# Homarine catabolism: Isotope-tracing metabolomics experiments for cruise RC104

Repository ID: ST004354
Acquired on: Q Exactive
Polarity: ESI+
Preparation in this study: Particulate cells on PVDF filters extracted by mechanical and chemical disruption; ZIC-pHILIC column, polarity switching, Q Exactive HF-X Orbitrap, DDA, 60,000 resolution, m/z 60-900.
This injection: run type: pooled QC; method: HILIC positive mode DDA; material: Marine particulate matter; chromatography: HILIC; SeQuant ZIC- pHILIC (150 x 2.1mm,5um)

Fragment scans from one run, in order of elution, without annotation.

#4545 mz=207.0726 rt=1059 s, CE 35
moz = [143.0301, 198.9709, 100.0249, 118.0352, 161.0407, 166.0457, 79.0949, 56.9871]
I = [100, 45, 37, 27, 26, 16, 15, 13]

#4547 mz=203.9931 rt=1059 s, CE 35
moz = [154.9981, 178.0141, 173.0088, 101.0254, 180.9091, 198.9925, 180.9921, 199.0025, 198.9204, 136.9499]
I = [100, 62, 26, 13, 12, 12, 10, 9, 9, 8]

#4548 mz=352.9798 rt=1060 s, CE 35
moz = [192.9893, 211.0004, 216.0051, 234.0160, 326.8860, 314.9335, 136.9912, 319.8552, 316.3557, 233.9473]
I = [100, 82, 75, 63, 41, 19, 18, 18, 18, 15]

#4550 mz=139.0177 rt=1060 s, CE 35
moz = [56.9655, 134.0125, 131.1641, 119.9467, 116.0023, 100.0019, 120.0400, 134.0297, 101.9357, 56.9941]
I = [100, 18, 10, 10, 9, 9, 9, 9, 9, 8]

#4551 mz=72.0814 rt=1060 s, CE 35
moz = [72.0814, 55.0550, 57.0581]
I = [100, 15, 6]

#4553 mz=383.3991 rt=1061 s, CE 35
moz = [215.0154, 266.9576, 215.0283, 193.1340, 301.9732, 267.9581, 308.9350, 248.9468, 307.9405, 290.9257]
I = [100, 59, 30, 26, 24, 23, 20, 18, 17, 17]

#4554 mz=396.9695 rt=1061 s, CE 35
moz = [192.9891, 216.0054, 234.0155, 326.8870, 211.0000, 91.0805, 56.9750, 370.8979, 389.8748, 91.0194]
I = [100, 85, 56, 52, 38, 36, 33, 32, 31, 27]

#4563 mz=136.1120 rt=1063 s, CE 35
moz = [136.1121, 121.0888]
I = [100, 2]

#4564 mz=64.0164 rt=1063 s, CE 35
moz = [53.4753, 59.1007, 53.8714, 51.8986]
I = [100, 99, 89, 89]

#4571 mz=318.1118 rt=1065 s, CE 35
moz = [313.1063, 290.0903, 295.0957, 248.0436, 254.0329, 270.0644, 272.0796, 288.0746, 318.1122, 272.0436]
I = [100, 71, 69, 42, 21, 19, 17, 17, 16, 12]

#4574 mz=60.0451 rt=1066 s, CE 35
moz = [60.0452, 60.0645]
I = [100, 30]

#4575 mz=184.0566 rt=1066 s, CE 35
moz = [156.0078, 137.9975, 179.0238, 161.0406, 155.0070, 136.9966, 161.0134, 117.0512, 135.0614, 179.0512]
I = [100, 88, 53, 43, 35, 34, 32, 29, 22, 21]

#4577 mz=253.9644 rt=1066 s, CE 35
moz = [230.9487, 212.9384, 248.9466, 253.9645, 219.2178, 219.2054, 63.9970, 107.9047, 79.0119, 81.0356]
I = [100, 91, 40, 18, 7, 5, 4, 3, 3, 3]

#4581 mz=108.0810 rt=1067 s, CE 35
moz = [108.0811, 102.0450, 78.9715, 54.8969]
I = [100, 2, 2, 2]

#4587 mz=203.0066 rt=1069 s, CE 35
moz = [197.9915, 179.9905, 198.0013, 100.0247, 118.0351, 179.9810, 174.9853, 156.9747, 128.9536, 161.0961]
I = [100, 100, 74, 72, 55, 53, 37, 31, 26, 25]

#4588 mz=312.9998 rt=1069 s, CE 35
moz = [91.0547, 176.0254, 158.0149, 289.9403, 149.0236, 286.9063, 153.0095, 134.9990, 304.9165, 199.0416]
I = [100, 75, 49, 36, 33, 32, 28, 24, 23, 21]

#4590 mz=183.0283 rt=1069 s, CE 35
moz = [155.0068, 136.9963, 178.0228, 160.0123, 154.0101, 183.0283, 135.9997, 153.0098, 118.9861, 110.0716]
I = [100, 81, 52, 32, 4, 4, 3, 3, 3, 3]

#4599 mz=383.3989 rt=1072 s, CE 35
moz = [217.9243, 266.9574, 290.9248, 289.9734, 308.9339, 301.9962, 193.1325, 267.9587, 136.8461, 338.0546]
I = [100, 81, 60, 32, 29, 29, 28, 27, 23, 22]

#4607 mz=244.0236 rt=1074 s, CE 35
moz = [197.9922, 118.0353, 100.0248, 179.9813, 226.1799, 238.9452, 215.9569, 221.0074, 233.9671, 179.9902]
I = [100, 42, 36, 35, 31, 25, 19, 15, 15, 12]

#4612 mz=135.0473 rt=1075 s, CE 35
moz = [100.1295, 107.0493]
I = [100, 96]

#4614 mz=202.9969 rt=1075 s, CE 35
moz = [179.9907, 197.9918, 100.0248, 198.0014, 179.9812, 118.0351, 174.9852, 128.9536, 156.9749, 161.0963]
I = [100, 91, 75, 67, 51, 46, 33, 33, 31, 14]

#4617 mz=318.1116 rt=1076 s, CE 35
moz = [313.1063, 290.0904, 295.0959, 248.0437, 254.0331, 288.0751, 272.0440, 270.0645, 230.0333, 272.0794]
I = [100, 77, 72, 48, 26, 20, 19, 16, 15, 14]

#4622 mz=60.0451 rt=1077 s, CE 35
moz = [60.0451, 60.0645]
I = [100, 27]

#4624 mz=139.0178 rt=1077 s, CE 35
moz = [56.9656, 116.0024, 134.0127, 97.9917, 112.1268, 63.9517, 59.0380, 63.9424]
I = [100, 15, 13, 12, 7, 7, 7, 7]

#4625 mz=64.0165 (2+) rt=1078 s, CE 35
moz = [64.0188, 72.5301, 107.2309, 86.6333, 66.7581, 71.6286, 106.1130, 91.1160, 123.9556, 75.6911]
I = [100, 99, 92, 91, 90, 89, 88, 84, 78, 77]

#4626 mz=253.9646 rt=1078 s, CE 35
moz = [230.9485, 212.9382, 248.9464, 253.9644, 216.0010, 71.9643, 77.0139]
I = [100, 95, 34, 18, 3, 3, 3]

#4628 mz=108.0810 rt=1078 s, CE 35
moz = [108.0811, 75.9500, 61.9204]
I = [100, 2, 2]

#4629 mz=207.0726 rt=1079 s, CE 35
moz = [143.0302, 100.0247, 198.9710, 161.0409, 118.0351, 104.0755, 125.8882, 65.9078]
I = [100, 40, 37, 34, 33, 19, 18, 17]

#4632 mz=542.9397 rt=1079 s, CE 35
moz = [291.9602, 250.9792, 122.0455, 440.2643, 248.2404, 290.2791, 154.0806, 491.4066, 338.2519, 145.1560]
I = [100, 67, 59, 58, 55, 53, 53, 52, 49, 48]

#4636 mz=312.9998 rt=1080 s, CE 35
moz = [91.0547, 215.0170, 176.0255, 158.0147, 286.9064, 199.0416, 149.0235, 153.0095, 134.9991, 289.9407]
I = [100, 92, 77, 44, 33, 31, 29, 29, 27, 26]

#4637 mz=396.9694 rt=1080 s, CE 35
moz = [216.1378, 192.9894, 216.0049, 326.8857, 234.0160, 301.9782, 210.9999, 370.8983, 118.9801, 274.0787]
I = [100, 53, 39, 24, 23, 20, 20, 20, 15, 15]

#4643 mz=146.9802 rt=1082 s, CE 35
moz = [123.9645, 64.9279, 146.9806, 84.0814, 79.0975, 84.0094, 98.0119, 64.0497]
I = [100, 16, 12, 7, 5, 4, 3, 3]

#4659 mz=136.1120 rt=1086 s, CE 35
moz = [136.1120, 121.0887]
I = [100, 1]

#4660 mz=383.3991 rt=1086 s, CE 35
moz = [214.8525, 266.9571, 267.9579, 301.9997, 308.9344, 248.9469, 290.9243, 298.0522, 206.8108, 244.9943]
I = [100, 34, 16, 15, 15, 13, 11, 10, 9, 9]

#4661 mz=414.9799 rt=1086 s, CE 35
moz = [214.1154, 119.0856, 251.9806, 233.9810, 274.9958, 60.0188, 188.9623, 370.8977, 96.0714, 186.0923]
I = [100, 28, 18, 8, 8, 8, 8, 7, 7, 7]

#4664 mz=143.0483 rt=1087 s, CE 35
moz = [120.0237, 120.0327, 137.9980, 100.1125, 102.0224, 97.0081, 138.0341, 60.9584, 95.0499, 118.0349]
I = [100, 24, 19, 18, 17, 17, 16, 15, 8, 8]

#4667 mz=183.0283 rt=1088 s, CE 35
moz = [155.0067, 136.9963, 178.0228, 160.0122, 154.0103, 135.9998, 118.9861, 183.0280, 153.0094, 110.0717]
I = [100, 79, 53, 33, 5, 4, 3, 3, 3, 3]

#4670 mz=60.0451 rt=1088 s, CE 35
moz = [60.0451, 60.0644]
I = [100, 22]

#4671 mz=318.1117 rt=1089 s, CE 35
moz = [313.1063, 290.0903, 295.0957, 248.0436, 254.0333, 288.0746, 270.0641, 272.0800, 318.1121, 272.0436]
I = [100, 79, 76, 51, 24, 23, 21, 19, 18, 15]

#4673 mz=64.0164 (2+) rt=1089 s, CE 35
moz = [75.5524, 87.0496, 64.0190, 69.3888, 89.1729, 75.6550, 50.8364, 108.2124, 87.4034]
I = [100, 94, 92, 88, 82, 79, 74, 74, 72]

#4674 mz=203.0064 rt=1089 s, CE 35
moz = [179.9908, 197.9918, 198.0016, 100.0248, 118.0351, 174.9851, 179.9813, 128.9536, 161.0963, 156.9747]
I = [100, 84, 72, 58, 46, 45, 35, 34, 23, 23]

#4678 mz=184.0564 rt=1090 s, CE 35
moz = [156.0077, 137.9973, 179.0237, 161.0407, 155.0068, 161.0133, 135.0616, 136.9964, 117.0512, 179.0511]
I = [100, 97, 55, 48, 42, 38, 30, 28, 25, 24]

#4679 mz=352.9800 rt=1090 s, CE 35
moz = [216.0048, 234.0154, 192.9897, 210.9997, 219.2157, 239.0218, 326.8855, 245.0033, 271.7093, 204.0836]
I = [100, 98, 90, 87, 56, 42, 34, 24, 23, 22]

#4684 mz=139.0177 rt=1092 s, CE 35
moz = [56.9656, 97.9918, 116.0021, 134.0123, 110.9345, 79.1035, 112.8778, 76.0003]
I = [100, 19, 14, 14, 9, 8, 8, 8]

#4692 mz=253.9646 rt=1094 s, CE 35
moz = [230.9488, 212.9383, 248.9467, 253.9649, 138.0941]
I = [100, 82, 33, 12, 3]

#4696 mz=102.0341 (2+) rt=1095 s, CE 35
moz = [60.9584, 97.0080, 79.0185, 56.9656, 88.0237, 74.0971, 74.0607, 120.0236, 67.5105, 58.0658]
I = [100, 83, 49, 44, 34, 24, 23, 21, 14, 12]

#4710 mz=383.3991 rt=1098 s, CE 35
moz = [266.9575, 290.9234, 308.9342, 248.9468, 307.9385, 193.1339, 245.9207, 149.8818, 251.7157, 122.0239]
I = [100, 41, 33, 32, 30, 26, 23, 22, 22, 20]

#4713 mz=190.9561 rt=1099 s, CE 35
moz = [190.9563, 84.0813, 117.0744, 129.1245, 108.9046]
I = [100, 12, 8, 6, 6]

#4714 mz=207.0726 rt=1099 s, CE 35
moz = [143.0300, 198.9713, 118.0349, 100.0250, 180.9604, 161.0405, 159.1618, 202.0235, 78.8767, 92.9435]
I = [100, 62, 34, 31, 29, 28, 20, 19, 17, 17]

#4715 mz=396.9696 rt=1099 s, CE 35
moz = [216.0056, 210.9998, 234.0158, 192.9894, 370.8978, 280.9015, 250.8005, 277.9066, 213.7546, 222.0077]
I = [100, 98, 96, 95, 67, 46, 45, 45, 39, 38]

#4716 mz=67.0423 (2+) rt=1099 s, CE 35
moz = [67.0423, 53.6457, 72.6095, 64.0298, 53.0518, 73.2060, 72.6159, 50.7104, 122.3453, 55.3567]
I = [100, 69, 68, 64, 61, 58, 57, 57, 56, 55]

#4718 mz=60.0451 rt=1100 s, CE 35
moz = [60.0451, 60.0645]
I = [100, 16]

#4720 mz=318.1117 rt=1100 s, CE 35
moz = [313.1063, 290.0903, 295.0956, 248.0435, 270.0641, 254.0328, 288.0749, 272.0801, 230.0326, 272.0440]
I = [100, 66, 58, 35, 20, 19, 16, 14, 14, 13]

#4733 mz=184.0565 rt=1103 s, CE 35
moz = [156.0077, 137.9974, 179.0238, 161.0406, 155.0069, 117.0512, 161.0136, 136.9962, 135.0616, 179.0515]
I = [100, 97, 56, 52, 34, 32, 31, 30, 23, 21]

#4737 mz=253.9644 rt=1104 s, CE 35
moz = [230.9488, 212.9383, 248.9470, 253.9648, 218.7619, 218.7747, 151.8257, 185.8683, 170.0369, 214.9422]
I = [100, 99, 41, 15, 10, 5, 4, 4, 3, 3]

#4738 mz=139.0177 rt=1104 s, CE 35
moz = [56.9655, 97.9920, 134.0124, 116.0023, 79.0798]
I = [100, 17, 16, 15, 12]

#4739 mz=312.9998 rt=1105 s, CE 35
moz = [91.0547, 176.0253, 158.0149, 304.9162, 153.0095, 149.0235, 286.9061, 199.0411, 271.9294, 289.9409]
I = [100, 68, 40, 28, 26, 23, 23, 22, 21, 21]

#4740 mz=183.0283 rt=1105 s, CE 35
moz = [155.0069, 136.9964, 178.0229, 160.0123, 154.0103, 135.9998, 118.9861, 153.0097, 183.0287, 110.0717]
I = [100, 81, 53, 30, 5, 4, 4, 3, 3, 2]

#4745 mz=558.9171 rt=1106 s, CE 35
moz = [301.9760, 307.9380, 555.1710, 239.2005, 58.8934, 168.0275]
I = [100, 59, 58, 50, 47, 46]

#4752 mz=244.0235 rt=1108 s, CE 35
moz = [197.9921, 238.9457, 226.1798, 118.0351, 179.9811, 100.0247, 215.9559, 215.9669, 198.1853, 202.9968]
I = [100, 35, 34, 31, 30, 29, 28, 21, 18, 17]

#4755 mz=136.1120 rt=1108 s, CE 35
moz = [136.1120, 121.0888]
I = [100, 2]

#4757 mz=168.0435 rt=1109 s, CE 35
moz = [145.0277, 102.0223, 120.0326, 163.0382, 122.0120, 140.0222, 168.0437, 163.0202, 125.0380, 84.0119]
I = [100, 84, 74, 41, 33, 20, 9, 7, 6, 5]

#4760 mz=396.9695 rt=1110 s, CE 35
moz = [215.1555, 216.0054, 192.9895, 234.0150, 370.8972, 301.9983, 210.9999, 326.8866, 69.9565, 388.2331]
I = [100, 30, 29, 23, 22, 22, 20, 15, 13, 11]

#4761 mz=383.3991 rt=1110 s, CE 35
moz = [266.9572, 248.9462, 290.9234, 224.8200, 267.9590, 308.9346, 289.9263, 238.8796, 359.7636, 271.0893]
I = [100, 70, 59, 44, 41, 39, 37, 34, 30, 29]

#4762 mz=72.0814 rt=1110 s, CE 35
moz = [72.0814, 55.0550, 57.0580]
I = [100, 18, 5]

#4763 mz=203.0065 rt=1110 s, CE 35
moz = [179.9906, 197.9916, 198.0015, 100.0248, 179.9812, 174.9852, 118.0352, 156.9749, 128.9536, 161.0962]
I = [100, 81, 74, 52, 40, 40, 38, 33, 31, 18]

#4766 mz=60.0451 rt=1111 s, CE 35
moz = [60.0451, 60.0645]
I = [100, 14]

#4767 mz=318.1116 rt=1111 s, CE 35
moz = [313.1062, 290.0903, 295.0957, 248.0435, 254.0329, 270.0643, 272.0427, 288.0750, 272.0796, 230.0330]
I = [100, 75, 70, 49, 22, 21, 17, 14, 14, 13]

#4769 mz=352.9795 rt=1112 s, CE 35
moz = [214.0292, 211.0002, 216.0053, 192.9898, 234.0160, 214.0167, 239.0217, 76.9056, 219.7700, 250.7385]
I = [100, 52, 41, 39, 28, 24, 12, 8, 8, 8]

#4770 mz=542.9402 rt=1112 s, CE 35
moz = [291.9602, 250.9805, 510.1653, 522.8098, 221.0910, 442.8583, 132.9970, 181.0006, 182.7879]
I = [100, 68, 61, 60, 55, 52, 51, 45, 45]

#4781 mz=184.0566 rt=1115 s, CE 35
moz = [156.0078, 137.9974, 179.0237, 161.0407, 155.0069, 117.0511, 161.0136, 136.9964, 135.0615, 118.0351]
I = [100, 89, 52, 47, 37, 32, 31, 26, 24, 19]

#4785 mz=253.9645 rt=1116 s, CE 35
moz = [230.9487, 212.9382, 248.9465, 216.0510, 253.9647, 216.0638, 180.0155, 113.0427]
I = [100, 99, 43, 21, 15, 5, 3, 3]

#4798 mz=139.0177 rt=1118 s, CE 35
moz = [56.9655, 97.9915, 134.0123, 116.0021, 130.8890, 79.0120, 63.0298, 53.9075]
I = [100, 21, 18, 12, 9, 9, 8, 7]

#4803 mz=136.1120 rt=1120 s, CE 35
moz = [136.1120, 121.0887]
I = [100, 2]

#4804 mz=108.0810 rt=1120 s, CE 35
moz = [108.0810, 81.3498, 63.7907, 78.7448, 73.6308, 72.2891, 90.3924, 69.2818, 69.2451, 55.7935]
I = [100, 2, 2, 2, 2, 2, 2, 2, 2, 2]

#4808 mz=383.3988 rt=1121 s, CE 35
moz = [214.1565, 214.1434, 266.9570, 308.9341, 290.9242, 353.2887, 307.9380, 264.9277, 125.8791, 56.9640]
I = [100, 92, 41, 29, 24, 18, 18, 17, 15, 15]

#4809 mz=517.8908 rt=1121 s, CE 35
moz = [336.8997, 313.1689, 87.0398, 350.7368, 379.2662, 410.1578, 393.4615, 59.0141]
I = [100, 88, 86, 76, 74, 73, 68, 65]

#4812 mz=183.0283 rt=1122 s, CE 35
moz = [155.0067, 136.9963, 178.0227, 160.0122, 154.0100, 183.0282, 118.9860, 135.9998, 153.0093, 134.9987]
I = [100, 80, 47, 28, 4, 4, 3, 3, 3, 2]

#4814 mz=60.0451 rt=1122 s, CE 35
moz = [60.0451, 60.0644]
I = [100, 13]

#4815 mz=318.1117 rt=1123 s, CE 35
moz = [313.1064, 290.0902, 295.0956, 248.0436, 254.0327, 270.0642, 272.0437, 272.0791, 288.0744, 230.0325]
I = [100, 75, 65, 40, 22, 18, 18, 16, 14, 12]

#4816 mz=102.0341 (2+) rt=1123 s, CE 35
moz = [97.0080, 60.9584, 79.0185, 56.9655, 88.0236, 74.0607, 120.0238, 74.0970, 90.5263, 85.0654]
I = [100, 85, 39, 37, 34, 27, 27, 23, 12, 8]

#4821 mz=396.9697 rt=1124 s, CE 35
moz = [220.2547, 192.9895, 216.0051, 211.0003, 370.8994, 234.0162, 239.0209, 177.0233, 92.8713, 75.0790]
I = [100, 82, 82, 81, 66, 65, 44, 43, 43, 40]

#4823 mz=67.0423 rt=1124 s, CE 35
moz = [67.0423, 63.7985, 54.1091]
I = [100, 84, 68]

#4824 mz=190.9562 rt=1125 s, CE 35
moz = [190.9563, 84.0813, 117.0742, 130.0861, 147.1125, 116.0710, 167.9411, 61.9761]
I = [100, 16, 10, 7, 7, 6, 6, 5]

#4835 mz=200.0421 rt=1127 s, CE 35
moz = [177.0264, 154.0104, 194.9866, 159.0156, 150.9766, 135.9995, 176.9803, 153.0095, 152.9739, 182.0322]
I = [100, 60, 53, 46, 41, 40, 32, 21, 17, 14]

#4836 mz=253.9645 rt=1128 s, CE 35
moz = [212.9382, 230.9487, 248.9464, 253.9649, 207.0920, 78.9620, 105.0994, 96.9491, 207.1033]
I = [100, 97, 36, 17, 4, 4, 3, 3, 3]

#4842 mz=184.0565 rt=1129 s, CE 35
moz = [156.0078, 137.9973, 179.0239, 161.0408, 155.0067, 135.0616, 117.0511, 136.9964, 161.0134, 118.0352]
I = [100, 83, 46, 38, 38, 33, 33, 32, 29, 25]

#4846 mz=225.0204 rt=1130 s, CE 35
moz = [176.0254, 158.0149, 153.0094, 134.9989, 96.0812, 199.0415, 208.1805, 181.0306, 201.9632, 179.0054]
I = [100, 80, 68, 67, 19, 13, 12, 9, 8, 7]

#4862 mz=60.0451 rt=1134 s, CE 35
moz = [60.0451, 60.0815, 60.0672]
I = [100, 1, 1]

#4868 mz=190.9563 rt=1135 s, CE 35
moz = [190.9564, 84.0815, 176.1537, 176.8261, 118.0176]
I = [100, 8, 5, 5, 4]

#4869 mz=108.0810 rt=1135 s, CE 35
moz = [108.0811, 81.0454]
I = [100, 2]

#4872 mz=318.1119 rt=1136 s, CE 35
moz = [313.1063, 295.0957, 290.0905, 248.0438, 254.0332, 288.0748, 270.0643, 230.0332, 272.0432, 272.0797]
I = [100, 75, 67, 44, 25, 17, 15, 14, 14, 12]

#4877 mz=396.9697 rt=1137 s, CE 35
moz = [216.0055, 192.9893, 326.8863, 210.9998, 234.0155, 370.8997, 371.8967, 132.9429, 78.9628, 57.9514]
I = [100, 83, 83, 77, 63, 58, 44, 37, 37, 36]

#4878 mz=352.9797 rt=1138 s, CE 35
moz = [192.9897, 210.9998, 216.0054, 234.0161, 239.0213, 326.8854, 312.9065, 133.9752, 227.0129, 152.8799]
I = [100, 81, 77, 76, 39, 17, 16, 15, 15, 15]

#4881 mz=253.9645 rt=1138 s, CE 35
moz = [212.9383, 230.9487, 248.9468, 253.9652, 220.2588, 72.9423, 207.1401, 241.0719, 85.0475, 220.2476]
I = [100, 95, 39, 13, 12, 4, 4, 4, 4, 3]

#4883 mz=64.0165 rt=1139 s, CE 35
moz = [58.0488, 51.0053, 52.2651, 60.0361, 58.4376]
I = [100, 98, 95, 91, 88]

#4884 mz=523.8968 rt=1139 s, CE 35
moz = [272.9619, 298.9410, 463.1962, 167.9935, 406.0166, 79.1094, 193.9808, 433.2165, 488.7263, 101.9401]
I = [100, 37, 26, 26, 25, 25, 23, 23, 22, 22]

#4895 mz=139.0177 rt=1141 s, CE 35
moz = [56.9656, 116.0020, 134.0125, 97.9917]
I = [100, 32, 32, 18]

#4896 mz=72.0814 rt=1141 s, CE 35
moz = [72.0814, 55.0550, 57.0581, 56.0503]
I = [100, 16, 6, 1]

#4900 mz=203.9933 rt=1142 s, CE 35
moz = [154.9980, 178.0141, 173.0087, 180.9089, 136.9876, 180.9915, 198.9924, 198.9198, 199.0028, 160.0037]
I = [100, 65, 34, 11, 9, 8, 7, 7, 7, 5]

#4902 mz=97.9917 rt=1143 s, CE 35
moz = [56.9655, 74.9760]
I = [100, 1]

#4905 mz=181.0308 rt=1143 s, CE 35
moz = [153.0094, 134.9989, 176.0254, 158.0149, 116.9885, 181.0309, 155.0135]
I = [100, 84, 48, 31, 4, 2, 1]

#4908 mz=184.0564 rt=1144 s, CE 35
moz = [156.0078, 137.9975, 179.0240, 161.0408, 155.0069, 117.0513, 136.9964, 161.0133, 135.0616, 118.0352]
I = [100, 97, 57, 54, 46, 39, 38, 32, 30, 27]

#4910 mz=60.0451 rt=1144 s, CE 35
moz = [60.0451, 60.0815]
I = [100, 1]

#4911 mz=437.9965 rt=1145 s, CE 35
moz = [215.1563, 274.9598, 251.9813, 272.1292, 301.9719, 380.0961, 73.9774]
I = [100, 60, 13, 11, 11, 10, 10]

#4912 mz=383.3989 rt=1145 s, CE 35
moz = [266.9568, 290.9254, 307.9365, 267.9584, 308.9359, 374.1930, 193.1332, 363.9147, 311.1877]
I = [100, 73, 67, 50, 42, 39, 37, 34, 32]

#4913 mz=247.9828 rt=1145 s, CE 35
moz = [178.0139, 154.9981, 224.9443, 214.8533, 206.9337, 173.0088, 214.8402, 198.9707, 242.9548, 198.9875]
I = [100, 92, 74, 55, 42, 39, 26, 17, 14, 8]

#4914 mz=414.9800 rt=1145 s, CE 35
moz = [251.9808, 119.0860, 344.8848, 227.0175, 94.8708, 96.9977]
I = [100, 79, 45, 34, 25, 20]

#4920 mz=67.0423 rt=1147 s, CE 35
moz = [55.0126, 57.5893, 53.0238, 52.0062]
I = [100, 79, 73, 71]

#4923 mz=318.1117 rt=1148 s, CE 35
moz = [313.1064, 290.0903, 295.0956, 248.0436, 254.0329, 270.0641, 288.0750, 272.0792, 272.0443, 219.0173]
I = [100, 81, 69, 48, 30, 19, 18, 15, 14, 10]

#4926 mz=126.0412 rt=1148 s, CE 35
moz = [102.0223, 121.0151, 103.0256, 120.0326, 101.0254, 121.0359, 85.0513, 119.0359, 103.0192, 120.0141]
I = [100, 78, 74, 74, 57, 44, 38, 37, 17, 15]

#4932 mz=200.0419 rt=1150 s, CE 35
moz = [177.0262, 159.0153, 154.0103, 194.9870, 135.9998, 176.9800, 150.9762, 176.9890, 176.0255, 153.0088]
I = [100, 72, 66, 65, 58, 45, 39, 25, 24, 17]

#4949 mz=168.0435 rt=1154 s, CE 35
moz = [145.0278, 102.0223, 120.0327, 163.0381, 122.0118, 140.0221, 168.0437, 163.0199, 84.0119, 143.0484]
I = [100, 77, 61, 38, 31, 15, 9, 7, 7, 5]

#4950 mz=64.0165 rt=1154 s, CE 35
moz = [64.0188, 59.1807, 61.3592, 60.9982, 50.8799]
I = [100, 70, 64, 63, 59]

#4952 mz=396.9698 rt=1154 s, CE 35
moz = [219.2151, 234.0157, 326.8858, 370.8992, 211.0000, 216.0050, 192.9897, 239.0215, 235.0467, 75.9178]
I = [100, 72, 69, 61, 59, 51, 46, 33, 29, 29]

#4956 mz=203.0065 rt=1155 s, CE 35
moz = [179.9907, 198.0014, 197.9917, 100.0248, 174.9851, 118.0351, 179.9811, 128.9536, 156.9747, 161.0961]
I = [100, 69, 65, 45, 40, 38, 37, 33, 25, 25]

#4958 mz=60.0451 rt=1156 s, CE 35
moz = [60.0451, 60.0815]
I = [100, 1]

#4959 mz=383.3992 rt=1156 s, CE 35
moz = [216.0490, 266.9575, 308.9345, 301.9782, 289.9263, 290.9239, 379.1034, 187.1904, 267.9576, 243.0885]
I = [100, 52, 26, 23, 16, 16, 14, 14, 14, 13]
